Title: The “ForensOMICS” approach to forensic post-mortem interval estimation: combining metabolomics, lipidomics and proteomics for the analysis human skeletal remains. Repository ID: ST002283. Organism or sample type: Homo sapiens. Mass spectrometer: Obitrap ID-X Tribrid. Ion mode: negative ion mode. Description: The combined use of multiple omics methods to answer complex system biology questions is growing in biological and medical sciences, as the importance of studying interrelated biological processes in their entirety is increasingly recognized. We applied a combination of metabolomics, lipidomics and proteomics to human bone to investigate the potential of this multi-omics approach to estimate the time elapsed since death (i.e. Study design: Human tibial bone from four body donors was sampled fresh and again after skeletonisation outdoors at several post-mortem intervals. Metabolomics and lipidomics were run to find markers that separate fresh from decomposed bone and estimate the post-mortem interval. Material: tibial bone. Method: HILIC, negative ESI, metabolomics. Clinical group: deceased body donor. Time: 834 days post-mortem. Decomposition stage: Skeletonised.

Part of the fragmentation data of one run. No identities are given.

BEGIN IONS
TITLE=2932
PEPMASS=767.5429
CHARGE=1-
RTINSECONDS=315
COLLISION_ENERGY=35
767.5418 629
731.5652 999
536.4402 116
506.4297 362
488.4192 378
411.2584 74
405.3453 43
336.3248 40
298.2476 35
186.1231 55
168.1127 62
130.0862 47
END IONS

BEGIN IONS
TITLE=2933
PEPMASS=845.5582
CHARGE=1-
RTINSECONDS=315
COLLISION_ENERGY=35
843.5353 78
732.5681 186
648.3669 82
529.2198 78
455.2488 82
393.8561 82
198.9092 70
112.9848 999
108.9750 43
101.0120 40
100.0213 44
END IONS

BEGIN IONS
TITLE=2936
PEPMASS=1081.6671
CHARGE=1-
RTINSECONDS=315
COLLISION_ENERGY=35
1045.6898 999
1001.6672 484
815.6088 117
638.1057 133
410.1825 108
143.9870 77
122.8805 98
109.0093 66
105.9086 91
104.8514 67
END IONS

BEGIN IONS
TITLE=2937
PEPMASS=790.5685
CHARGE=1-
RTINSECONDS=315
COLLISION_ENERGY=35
744.3960 296
705.5498 999
626.7072 184
563.2521 193
491.4451 216
480.4136 336
462.4070 343
424.9771 213
323.0898 183
300.8371 179
296.9168 172
250.1002 173
102.9697 101
END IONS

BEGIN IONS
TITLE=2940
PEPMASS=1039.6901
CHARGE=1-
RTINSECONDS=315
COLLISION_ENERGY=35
1039.6847 182
1003.7109 500
959.6874 999
915.6613 810
897.6531 194
506.2805 104
495.2418 370
368.1928 105
324.2023 114
299.9306 91
286.0425 85
239.8118 103
228.2170 96
122.9247 91
END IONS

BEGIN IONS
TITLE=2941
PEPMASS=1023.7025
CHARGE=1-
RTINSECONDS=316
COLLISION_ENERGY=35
977.6974 321
933.6717 999
915.6637 47
889.6458 725
871.6353 132
664.5363 31
496.2499 69
495.2426 406
484.4250 53
468.2551 37
451.2286 126
399.2351 41
368.1917 64
END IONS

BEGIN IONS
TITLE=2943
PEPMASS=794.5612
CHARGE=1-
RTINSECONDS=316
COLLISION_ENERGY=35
794.5610 999
790.5096 100
758.5828 401
731.5662 498
719.8693 84
684.5855 88
627.1716 98
515.4412 124
514.4355 140
438.5278 95
350.2312 87
349.4024 82
255.0849 85
201.0370 82
END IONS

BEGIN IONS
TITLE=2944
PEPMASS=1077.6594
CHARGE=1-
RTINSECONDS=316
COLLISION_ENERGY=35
1031.6534 999
902.5975 36
864.5607 54
699.4820 58
697.3319 55
554.2379 48
365.1599 33
236.1020 37
END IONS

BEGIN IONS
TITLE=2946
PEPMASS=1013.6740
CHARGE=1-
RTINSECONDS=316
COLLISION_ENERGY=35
1013.6762 136
977.6973 480
948.9852 67
933.6712 999
889.6452 717
871.6378 177
827.3640 68
773.3094 69
496.2511 181
495.2422 554
484.4230 106
468.2533 92
451.2292 181
151.0864 70
END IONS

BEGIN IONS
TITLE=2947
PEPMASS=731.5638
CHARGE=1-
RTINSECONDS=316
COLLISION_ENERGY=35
731.5719 999
685.4374 781
611.4888 230
609.1677 238
595.3873 468
553.3409 791
506.4334 571
488.4235 248
463.2896 394
462.2871 324
168.1140 262
163.9769 233
140.1664 233
100.9335 218
END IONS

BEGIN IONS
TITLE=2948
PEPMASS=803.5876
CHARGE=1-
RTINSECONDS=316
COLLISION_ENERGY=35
767.2692 40
757.5812 999
562.4573 88
532.4455 340
514.4356 368
476.8735 38
411.2583 72
263.0569 35
222.0624 39
198.0586 31
186.1238 41
180.2137 34
123.8483 30
116.0707 34
END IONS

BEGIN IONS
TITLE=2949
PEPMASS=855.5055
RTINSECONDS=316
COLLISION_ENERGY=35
659.5099 999
530.4759 785
519.4097 750
201.1886 633
185.8447 633
178.8335 651
169.0329 668
112.9848 806
109.9219 442
107.1224 392
101.0436 366
95.9796 431
94.0873 382
END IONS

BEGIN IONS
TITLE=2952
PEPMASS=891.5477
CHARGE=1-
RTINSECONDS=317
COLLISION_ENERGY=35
830.0158 32
737.0402 36
502.6766 33
422.9498 34
372.0383 41
288.1184 32
205.2526 31
189.2343 34
158.9744 999
116.9277 33
115.9199 659
100.9329 722
99.9250 49
END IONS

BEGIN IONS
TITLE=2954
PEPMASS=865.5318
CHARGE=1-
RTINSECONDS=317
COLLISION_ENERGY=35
278.8734 285
218.8764 318
158.9743 999
115.9201 721
105.0947 273
100.9329 653
100.1208 244
97.9487 184
90.9425 202
END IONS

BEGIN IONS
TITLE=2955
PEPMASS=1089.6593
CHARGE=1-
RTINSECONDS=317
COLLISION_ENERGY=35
1043.6536 999
876.5618 63
746.1081 42
711.4786 47
645.2438 45
605.0379 41
395.9207 45
308.7910 41
259.1167 57
256.8424 40
189.2069 45
181.9857 40
180.8321 40
162.0549 36
END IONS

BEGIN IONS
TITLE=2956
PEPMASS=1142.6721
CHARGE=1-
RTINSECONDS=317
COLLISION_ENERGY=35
968.2400 869
779.7210 941
668.8556 999
555.9531 927
443.5135 917
311.2530 837
202.9279 802
158.0444 828
114.9607 544
END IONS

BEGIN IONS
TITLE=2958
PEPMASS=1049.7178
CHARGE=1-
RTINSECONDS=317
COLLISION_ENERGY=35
1003.7137 279
959.6860 999
941.6740 71
915.6606 609
897.6520 73
686.9464 58
495.2425 337
451.2304 71
442.4771 58
368.1917 91
127.8276 38
END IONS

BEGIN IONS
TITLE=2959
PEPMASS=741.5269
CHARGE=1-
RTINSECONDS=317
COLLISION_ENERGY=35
741.5248 472
705.5505 999
480.4152 331
462.4020 247
459.6840 117
451.7802 121
407.0827 122
404.3944 133
359.4362 111
326.6740 111
298.2453 121
180.7864 112
151.0103 88
130.0863 90
END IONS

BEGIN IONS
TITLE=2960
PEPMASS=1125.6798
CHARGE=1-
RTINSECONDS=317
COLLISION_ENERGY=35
1080.6726 999
934.3301 461
343.4038 406
312.1237 402
256.8738 411
246.0598 404
244.8254 349
206.1715 356
201.1472 408
144.9415 300
141.0351 295
END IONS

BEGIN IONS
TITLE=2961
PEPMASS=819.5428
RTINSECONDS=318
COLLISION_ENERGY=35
729.4844 644
494.4689 752
334.7457 618
284.1873 679
200.8622 547
160.0753 506
123.1503 507
122.1275 402
112.9849 999
112.0905 378
109.8704 345
99.0139 327
94.0206 312
91.0073 362
END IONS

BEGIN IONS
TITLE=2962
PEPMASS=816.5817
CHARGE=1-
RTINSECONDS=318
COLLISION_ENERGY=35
731.5654 999
536.4410 114
506.4305 254
488.4196 344
420.7022 48
336.3242 67
298.2494 44
186.1233 71
168.1131 43
151.0864 37
143.8490 30
130.0860 40
124.1508 30
END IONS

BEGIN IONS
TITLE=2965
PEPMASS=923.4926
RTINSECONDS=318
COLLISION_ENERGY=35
664.9283 830
648.5977 864
454.4789 768
446.3076 858
426.8663 825
399.8177 999
328.3741 771
154.0464 656
153.1440 619
149.8620 712
115.1189 519
110.9149 617
106.9274 475
103.0627 503
END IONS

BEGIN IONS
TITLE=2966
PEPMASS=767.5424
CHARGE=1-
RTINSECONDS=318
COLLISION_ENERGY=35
767.5422 651
731.5655 999
536.4406 126
506.4299 393
488.4196 396
411.2587 91
405.3461 33
336.3251 47
298.2480 39
186.1234 58
168.1129 62
130.0863 37
END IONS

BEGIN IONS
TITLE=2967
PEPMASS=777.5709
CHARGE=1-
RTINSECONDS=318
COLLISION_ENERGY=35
731.5653 999
536.4401 137
506.4298 266
488.4192 269
411.2584 58
405.3456 35
186.1232 41
168.1128 48
130.0862 31
END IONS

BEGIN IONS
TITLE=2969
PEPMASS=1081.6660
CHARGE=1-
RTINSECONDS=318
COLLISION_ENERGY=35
1045.6893 999
1035.6589 82
1001.6641 441
971.6536 65
705.3572 64
691.3414 75
550.2655 92
517.4819 47
509.0996 46
432.2239 69
418.2047 62
316.9888 44
215.0811 50
210.7935 50
END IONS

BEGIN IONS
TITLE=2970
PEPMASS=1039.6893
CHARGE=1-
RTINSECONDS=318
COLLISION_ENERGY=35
1039.7025 253
1013.4546 208
1003.7192 426
959.6854 999
915.6600 997
640.2990 214
595.4464 202
544.2936 200
524.2677 210
495.2416 472
445.3043 217
439.9218 236
250.9439 198
247.0186 194
END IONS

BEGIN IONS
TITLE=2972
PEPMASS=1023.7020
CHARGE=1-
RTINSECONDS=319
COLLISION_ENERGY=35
977.6968 511
933.6718 999
930.5717 39
915.6589 58
889.6453 831
871.6344 125
563.5262 38
496.2503 68
495.2422 453
484.4246 49
480.2555 48
468.2556 70
451.2283 130
368.1912 80
END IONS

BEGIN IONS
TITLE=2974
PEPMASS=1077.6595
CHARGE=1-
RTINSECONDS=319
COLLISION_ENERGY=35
1031.6532 999
864.5584 35
699.4813 85
697.3311 45
570.4241 66
554.2364 39
365.1597 44
END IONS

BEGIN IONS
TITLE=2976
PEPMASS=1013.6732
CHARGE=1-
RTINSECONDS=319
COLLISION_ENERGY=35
1013.6630 136
977.6968 570
933.6709 999
889.6444 767
821.7928 78
496.2496 92
495.2420 522
451.2277 176
430.1585 74
315.1289 75
238.9231 68
222.7951 69
216.2741 59
201.1901 62
END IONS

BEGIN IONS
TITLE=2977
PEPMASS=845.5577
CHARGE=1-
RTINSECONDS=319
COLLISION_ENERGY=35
731.5643 170
656.2720 107
475.7216 104
227.1921 88
187.1313 89
166.1888 73
155.0417 73
112.9847 999
99.0818 54
END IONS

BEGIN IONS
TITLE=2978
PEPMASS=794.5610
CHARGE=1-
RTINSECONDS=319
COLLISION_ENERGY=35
794.5597 999
786.4760 186
758.5851 811
748.5890 337
731.5641 287
539.1829 200
533.4479 230
515.4368 269
413.3749 183
364.7413 169
288.7111 179
232.1052 195
202.9444 166
185.0479 166
END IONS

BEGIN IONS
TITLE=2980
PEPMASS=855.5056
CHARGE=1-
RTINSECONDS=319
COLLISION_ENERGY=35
850.6543 526
838.2083 535
776.5095 599
739.9132 590
631.7297 595
348.2276 476
346.2101 559
334.9230 502
308.1243 470
267.1643 540
265.0755 480
254.0508 599
180.9726 413
112.9851 999
END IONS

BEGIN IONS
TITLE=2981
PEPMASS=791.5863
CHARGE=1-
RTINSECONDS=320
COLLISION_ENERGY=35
745.5807 999
536.4401 160
506.4297 292
488.4194 333
425.2747 45
336.3249 33
186.1233 42
168.1131 58
130.0863 68
END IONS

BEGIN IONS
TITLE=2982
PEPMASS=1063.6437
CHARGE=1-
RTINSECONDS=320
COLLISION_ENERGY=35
1017.6376 999
888.5833 38
697.3312 30
685.4653 37
556.4052 37
365.1587 40
END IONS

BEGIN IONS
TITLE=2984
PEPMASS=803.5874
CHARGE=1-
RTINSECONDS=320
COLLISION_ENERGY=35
757.5818 999
723.8831 58
562.4557 193
532.4459 272
514.4353 377
411.2608 44
394.2261 41
362.3412 45
239.9611 41
168.1130 46
130.0865 49
END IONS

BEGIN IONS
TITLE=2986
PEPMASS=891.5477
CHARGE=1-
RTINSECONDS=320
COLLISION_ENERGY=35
759.7495 59
734.3095 58
570.4736 56
297.3407 50
268.9283 49
257.7771 52
186.9407 47
185.1210 46
174.9036 48
158.9744 999
134.9243 40
115.9199 673
100.9328 604
99.9252 44
END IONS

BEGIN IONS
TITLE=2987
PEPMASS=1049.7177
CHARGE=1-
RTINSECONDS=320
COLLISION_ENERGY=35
1003.7098 360
959.6882 946
941.1315 247
915.6593 999
574.9280 206
553.4975 233
495.2409 502
478.9596 228
435.2731 227
427.7100 207
422.2470 212
281.3154 194
160.9978 167
156.1067 166
END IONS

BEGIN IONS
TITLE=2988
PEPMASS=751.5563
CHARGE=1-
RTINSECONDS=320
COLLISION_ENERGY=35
705.5500 999
694.5599 253
691.6691 249
551.2892 321
480.4151 359
462.4051 654
448.9222 230
429.9158 235
115.0766 143
END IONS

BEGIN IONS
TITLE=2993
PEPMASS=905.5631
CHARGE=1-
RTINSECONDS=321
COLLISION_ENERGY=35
835.6406 38
832.4467 35
767.5878 36
408.9673 32
385.8430 35
158.9744 999
115.9199 553
100.9328 813
END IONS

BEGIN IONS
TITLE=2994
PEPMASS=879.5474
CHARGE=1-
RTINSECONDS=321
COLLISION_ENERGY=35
797.4377 40
670.4697 40
635.0840 45
528.8445 47
457.4015 43
374.4090 38
200.0293 41
198.1884 33
173.1595 31
158.9744 999
123.0192 33
115.9199 464
100.9329 814
99.9249 38
END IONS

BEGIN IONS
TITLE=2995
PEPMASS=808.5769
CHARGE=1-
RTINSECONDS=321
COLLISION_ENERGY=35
808.5756 999
745.5840 472
507.8371 184
488.4256 231
398.2537 198
389.8391 167
259.0578 170
211.9526 155
115.9048 99
100.9875 93
91.8675 97
END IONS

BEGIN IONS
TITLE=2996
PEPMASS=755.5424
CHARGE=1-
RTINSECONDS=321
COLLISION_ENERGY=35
720.5691 999
577.5191 30
511.4291 128
481.4179 326
480.4153 124
463.4066 307
462.4036 133
379.3304 34
313.2677 34
186.1233 54
168.1133 50
130.0865 79
END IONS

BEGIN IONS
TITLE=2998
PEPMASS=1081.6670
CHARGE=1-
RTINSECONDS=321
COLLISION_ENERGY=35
1045.6899 999
1001.6639 273
856.8938 100
546.1317 83
437.3848 102
413.4792 81
366.4118 98
193.0741 73
177.0870 70
175.7900 74
169.8148 67
143.1707 70
121.8908 61
END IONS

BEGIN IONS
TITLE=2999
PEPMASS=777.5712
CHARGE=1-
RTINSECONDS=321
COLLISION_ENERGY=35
731.5657 999
536.4403 159
506.4299 297
488.4194 319
411.2584 45
336.3243 34
186.1230 37
168.1127 51
130.0861 48
END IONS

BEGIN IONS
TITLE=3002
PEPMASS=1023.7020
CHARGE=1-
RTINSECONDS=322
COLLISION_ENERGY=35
1000.4295 91
977.6963 511
933.6713 999
915.6691 104
889.6453 872
871.6332 142
678.8989 78
652.2959 87
616.4869 81
495.2428 589
468.2565 115
451.2284 144
342.0398 94
274.7352 77
END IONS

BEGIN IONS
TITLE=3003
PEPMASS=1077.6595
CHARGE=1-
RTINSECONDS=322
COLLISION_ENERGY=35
1031.6538 999
988.0899 43
923.9943 41
864.5616 50
554.2365 72
499.1011 45
471.7681 38
409.6519 35
392.3252 36
270.7558 38
END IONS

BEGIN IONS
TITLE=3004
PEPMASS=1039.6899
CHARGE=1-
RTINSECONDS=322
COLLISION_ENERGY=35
1003.7125 700
959.6815 963
958.9379 569
745.5861 999
707.6349 547
506.4310 693
495.2433 724
451.7583 629
355.7104 488
249.0253 455
212.0030 461
180.9842 400
154.9290 426
104.9305 292
END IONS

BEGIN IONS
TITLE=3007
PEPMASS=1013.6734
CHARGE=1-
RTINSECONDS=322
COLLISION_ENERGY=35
1013.6590 340
977.6987 566
933.6719 999
913.0568 353
889.6428 619
719.5647 833
510.2908 300
495.2404 499
450.1820 305
351.1488 266
311.8521 267
250.7591 298
142.0364 212
126.9086 277
END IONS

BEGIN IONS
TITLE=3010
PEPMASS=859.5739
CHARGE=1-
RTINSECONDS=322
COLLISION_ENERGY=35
859.5715 72
745.5817 132
139.0061 81
112.9848 999
END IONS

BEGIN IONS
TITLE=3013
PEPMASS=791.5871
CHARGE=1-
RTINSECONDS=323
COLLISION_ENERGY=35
745.5810 999
536.4404 183
506.4298 365
488.4193 405
425.2742 72
405.3461 47
336.3249 43
312.2634 32
186.1233 59
168.1130 74
130.0863 76
END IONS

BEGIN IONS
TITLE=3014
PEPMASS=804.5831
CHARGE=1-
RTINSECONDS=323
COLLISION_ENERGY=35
758.5832 234
719.5655 999
533.4512 36
515.4390 52
510.4246 214
480.4142 340
462.4036 335
425.2748 50
379.3296 53
310.3095 31
186.1234 66
168.1130 91
130.0863 90
END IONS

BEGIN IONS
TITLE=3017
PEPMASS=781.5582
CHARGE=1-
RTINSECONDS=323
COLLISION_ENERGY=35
781.5570 667
745.5806 999
536.4401 127
506.4296 415
488.4189 403
425.2737 71
405.3455 45
336.3247 48
312.2631 32
186.1232 57
168.1128 84
130.0862 77
END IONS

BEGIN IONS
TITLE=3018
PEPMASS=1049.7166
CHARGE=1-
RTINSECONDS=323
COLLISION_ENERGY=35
1003.7131 385
959.6888 999
915.6599 845
495.2416 340
448.3903 185
391.1007 164
208.9813 134
185.0585 129
END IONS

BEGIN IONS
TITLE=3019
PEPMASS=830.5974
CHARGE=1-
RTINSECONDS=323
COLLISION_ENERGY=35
745.5811 999
536.4406 230
506.4300 337
488.4192 382
425.2751 64
405.3460 39
186.1234 35
168.1131 43
130.0863 49
END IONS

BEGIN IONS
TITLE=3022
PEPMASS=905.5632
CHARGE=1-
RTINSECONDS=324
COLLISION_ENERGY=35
158.9745 999
115.9199 585
100.9329 744
99.9251 38
END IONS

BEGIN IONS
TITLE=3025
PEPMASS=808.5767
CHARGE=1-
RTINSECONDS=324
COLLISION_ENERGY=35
808.5768 999
745.5815 559
536.4402 97
506.4283 122
488.4200 175
241.2285 52
235.9583 51
173.2095 48
133.0829 41
100.9565 33
99.8611 27
95.9272 30
92.9087 33
92.8713 31
END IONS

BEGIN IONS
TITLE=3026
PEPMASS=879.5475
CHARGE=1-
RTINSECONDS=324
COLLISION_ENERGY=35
863.9883 40
760.5005 45
611.0917 40
410.8214 47
393.9365 44
330.1087 35
188.9993 42
159.9750 248
158.9744 999
116.9199 107
115.9199 506
101.9330 145
100.9329 760
99.9252 37
END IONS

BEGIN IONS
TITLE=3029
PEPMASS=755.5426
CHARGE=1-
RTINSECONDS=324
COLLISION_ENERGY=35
755.5423 705
719.5662 999
510.4249 147
480.4146 407
462.4038 418
425.2745 75
379.3304 44
312.2635 35
310.3092 45
186.1234 63
168.1129 63
130.0863 75
END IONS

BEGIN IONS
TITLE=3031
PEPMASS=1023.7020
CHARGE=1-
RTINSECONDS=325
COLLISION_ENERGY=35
977.7082 181
933.6707 999
889.6445 653
727.9642 162
525.5060 164
495.2397 288
480.3131 174
408.0580 159
302.3409 176
282.9554 160
264.2617 157
211.7807 148
194.0602 157
192.1362 155
END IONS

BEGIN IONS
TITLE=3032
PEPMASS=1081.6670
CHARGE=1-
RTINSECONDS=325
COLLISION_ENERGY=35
1045.6885 999
1001.6688 374
684.7496 215
584.8166 208
568.3093 220
438.0822 200
383.4656 220
332.7133 200
317.2942 216
173.8512 159
172.0761 172
172.0663 177
130.8938 143
122.9089 156
END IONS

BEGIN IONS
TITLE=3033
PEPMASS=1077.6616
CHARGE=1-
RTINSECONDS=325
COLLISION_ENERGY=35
1031.6556 999
355.3327 156
344.9576 163
340.6906 165
334.7777 157
117.9131 103
108.0911 113
END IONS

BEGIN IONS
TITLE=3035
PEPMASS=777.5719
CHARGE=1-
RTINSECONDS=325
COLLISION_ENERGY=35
731.5657 999
700.9814 31
536.4418 161
506.4303 339
488.4198 325
411.2589 38
196.9857 34
186.1234 57
177.0023 32
168.1128 85
END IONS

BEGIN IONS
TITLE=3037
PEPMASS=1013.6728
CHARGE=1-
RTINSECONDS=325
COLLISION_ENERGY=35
933.6757 999
889.6455 884
719.5670 858
636.9211 580
480.4136 585
300.8032 655
257.2249 537
235.0867 504
123.0263 494
123.0216 578
123.0169 474
END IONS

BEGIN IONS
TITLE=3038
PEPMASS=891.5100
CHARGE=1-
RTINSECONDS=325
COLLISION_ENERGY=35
667.4565 306
436.3847 335
369.1064 267
338.3042 310
332.2048 277
282.8310 293
190.7998 279
158.9740 287
144.9223 679
133.9648 198
133.9121 272
115.9199 888
100.9329 999
END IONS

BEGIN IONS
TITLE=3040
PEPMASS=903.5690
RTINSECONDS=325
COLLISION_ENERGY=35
580.3107 358
341.8387 288
316.0489 315
273.8036 310
207.9569 262
156.9798 960
120.0143 231
113.9255 842
109.0351 199
107.9944 173
98.9384 999
97.0320 211
END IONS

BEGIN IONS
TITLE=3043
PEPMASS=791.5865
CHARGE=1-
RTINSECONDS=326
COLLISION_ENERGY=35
745.5815 999
536.4405 193
506.4301 396
488.4196 403
425.2743 68
405.3462 46
336.3251 39
186.1234 48
168.1129 66
130.0863 72
END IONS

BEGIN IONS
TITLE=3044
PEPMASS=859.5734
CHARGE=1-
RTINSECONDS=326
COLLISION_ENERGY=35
859.5781 45
745.5818 214
506.4318 54
488.4190 40
139.0061 55
112.9848 999
END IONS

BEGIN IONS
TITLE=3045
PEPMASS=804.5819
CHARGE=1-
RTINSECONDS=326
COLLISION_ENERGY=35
758.5837 268
719.5659 999
515.4366 48
510.4239 145
480.4149 314
473.3633 44
462.4039 408
425.2742 83
379.3305 77
310.3097 54
186.1236 96
168.1130 91
130.0863 79
129.9133 44
END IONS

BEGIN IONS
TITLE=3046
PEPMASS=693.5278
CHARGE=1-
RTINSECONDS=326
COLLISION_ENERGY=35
693.5275 999
647.3373 62
517.4602 222
516.3302 50
123.8336 41
END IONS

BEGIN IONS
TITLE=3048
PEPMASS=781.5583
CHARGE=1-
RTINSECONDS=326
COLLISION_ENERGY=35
781.5571 706
745.5807 999
536.4399 151
506.4296 438
488.4189 408
425.2739 80
405.3452 37
336.3249 40
186.1232 55
168.1127 73
130.0861 63
END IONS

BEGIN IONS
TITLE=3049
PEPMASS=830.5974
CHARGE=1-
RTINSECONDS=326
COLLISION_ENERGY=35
745.5807 999
536.4399 177
506.4297 308
488.4190 299
425.2744 53
312.2630 42
186.1233 45
168.1129 41
130.0864 58
END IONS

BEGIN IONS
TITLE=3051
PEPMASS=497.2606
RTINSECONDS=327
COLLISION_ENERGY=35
497.2610 999
486.9087 29
410.0401 25
272.0396 38
266.9083 27
242.8710 26
END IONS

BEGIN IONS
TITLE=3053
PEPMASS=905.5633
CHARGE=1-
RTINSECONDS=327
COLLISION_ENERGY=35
158.9745 999
115.9199 478
100.9329 610
99.9251 35
END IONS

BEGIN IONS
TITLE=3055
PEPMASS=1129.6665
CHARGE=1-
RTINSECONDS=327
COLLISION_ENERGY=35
1093.6893 999
1049.6624 221
979.9615 120
901.8221 123
829.2358 108
597.7258 161
565.0304 121
546.3389 123
501.8312 114
454.4704 134
291.8546 114
228.9917 105
203.0817 116
143.0026 92
END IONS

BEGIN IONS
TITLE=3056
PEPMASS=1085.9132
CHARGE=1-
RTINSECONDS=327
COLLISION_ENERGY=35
849.8683 411
812.1672 382
785.2326 453
745.5787 999
520.2614 379
449.7837 409
417.9633 377
363.1826 430
359.8506 396
285.1106 385
224.2186 402
151.9867 305
123.9230 308
114.1501 297
END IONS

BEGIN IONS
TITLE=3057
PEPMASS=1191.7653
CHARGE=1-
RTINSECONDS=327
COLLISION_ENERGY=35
969.6028 796
915.5933 999
905.1332 160
872.8599 143
607.3983 198
566.7393 176
533.2733 245
472.3788 164
359.1986 158
284.1882 176
277.1803 143
221.1526 191
151.9724 109
138.0307 121
END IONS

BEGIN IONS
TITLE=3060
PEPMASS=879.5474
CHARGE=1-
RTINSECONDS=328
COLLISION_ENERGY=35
823.0264 35
658.8147 37
454.0257 37
218.9175 33
158.9745 999
116.9276 30
115.9199 383
100.9329 841
99.9249 49
END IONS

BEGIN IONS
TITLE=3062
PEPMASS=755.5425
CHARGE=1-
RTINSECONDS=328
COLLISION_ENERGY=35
720.5689 999
511.4283 64
481.4174 327
480.4142 109
463.4070 262
462.4040 147
446.4208 30
425.2748 36
186.1235 59
168.1129 54
130.0863 73
END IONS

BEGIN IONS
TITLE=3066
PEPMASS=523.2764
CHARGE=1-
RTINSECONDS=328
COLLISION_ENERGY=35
523.2765 999
369.1052 19
353.7109 15
327.0571 63
272.0390 29
258.0308 13
228.9454 13
213.9694 15
126.0404 15
118.1191 12
END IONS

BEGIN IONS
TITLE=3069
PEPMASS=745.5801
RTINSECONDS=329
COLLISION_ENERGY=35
745.5785 40
685.5253 999
168.0418 178
END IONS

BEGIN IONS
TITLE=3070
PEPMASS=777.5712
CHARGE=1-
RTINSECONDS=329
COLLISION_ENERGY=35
731.5659 999
550.4559 46
536.4412 43
520.4458 84
506.4317 78
502.4358 164
488.4195 119
412.2536 37
411.2585 50
394.3242 35
362.9887 36
292.1834 34
186.1228 31
168.1127 42
END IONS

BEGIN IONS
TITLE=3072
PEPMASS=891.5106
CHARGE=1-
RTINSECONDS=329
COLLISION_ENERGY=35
810.2010 219
794.8640 213
534.7775 216
271.7252 278
197.1033 241
182.8655 153
158.9745 302
144.9225 362
140.0599 140
122.9240 135
115.9199 353
109.8965 118
100.9328 999
END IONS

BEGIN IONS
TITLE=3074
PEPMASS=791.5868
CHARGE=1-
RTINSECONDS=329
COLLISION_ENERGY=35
745.5806 999
536.4400 174
506.4295 317
488.4190 319
425.2738 50
405.3459 40
186.1233 46
168.1128 55
130.0863 61
END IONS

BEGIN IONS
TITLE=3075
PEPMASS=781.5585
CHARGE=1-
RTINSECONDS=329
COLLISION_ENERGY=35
781.5579 671
745.5816 999
536.4405 145
506.4299 431
488.4194 436
425.2739 74
405.3457 57
336.3248 36
186.1231 49
168.1127 65
130.0861 70
END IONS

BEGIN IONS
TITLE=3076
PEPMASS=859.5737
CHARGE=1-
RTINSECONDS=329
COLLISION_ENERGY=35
859.5728 56
745.5806 155
629.8956 41
506.4324 62
112.9847 999
END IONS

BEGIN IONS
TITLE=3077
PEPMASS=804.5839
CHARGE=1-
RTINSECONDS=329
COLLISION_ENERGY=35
758.5849 626
732.5014 173
723.0939 170
719.5670 999
515.4380 246
510.4256 308
480.4153 230
462.4031 378
461.4283 145
286.2627 155
180.0826 139
169.9802 132
168.1134 140
161.9094 123
END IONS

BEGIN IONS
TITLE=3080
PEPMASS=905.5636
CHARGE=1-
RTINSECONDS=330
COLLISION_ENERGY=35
158.9745 999
115.9200 526
100.9329 787
99.9251 40
END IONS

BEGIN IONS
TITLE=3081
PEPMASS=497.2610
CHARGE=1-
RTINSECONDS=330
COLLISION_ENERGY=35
497.2609 999
272.0398 37
END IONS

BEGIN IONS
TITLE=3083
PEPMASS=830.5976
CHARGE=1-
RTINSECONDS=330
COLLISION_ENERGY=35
745.5814 999
671.5767 45
536.4401 220
523.8174 37
506.4301 389
488.4196 454
463.4870 38
425.2754 56
405.3466 52
336.3246 47
283.7504 36
186.1233 59
168.1132 57
130.0864 64
END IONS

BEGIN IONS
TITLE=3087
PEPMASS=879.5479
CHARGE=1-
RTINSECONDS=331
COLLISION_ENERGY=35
464.4985 164
251.2422 169
236.1297 176
187.1718 157
161.8038 144
158.9743 999
135.0068 131
122.8487 107
115.9198 495
111.9940 117
105.8971 106
104.0149 88
101.1260 88
100.9328 624
END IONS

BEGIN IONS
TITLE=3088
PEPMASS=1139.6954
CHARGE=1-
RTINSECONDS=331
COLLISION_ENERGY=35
1093.6881 999
1049.6638 243
682.4348 172
662.4422 176
633.7589 204
570.9069 160
560.8491 177
418.2465 181
417.9392 184
401.2847 170
368.2059 203
305.3329 181
222.8480 166
210.0735 153
END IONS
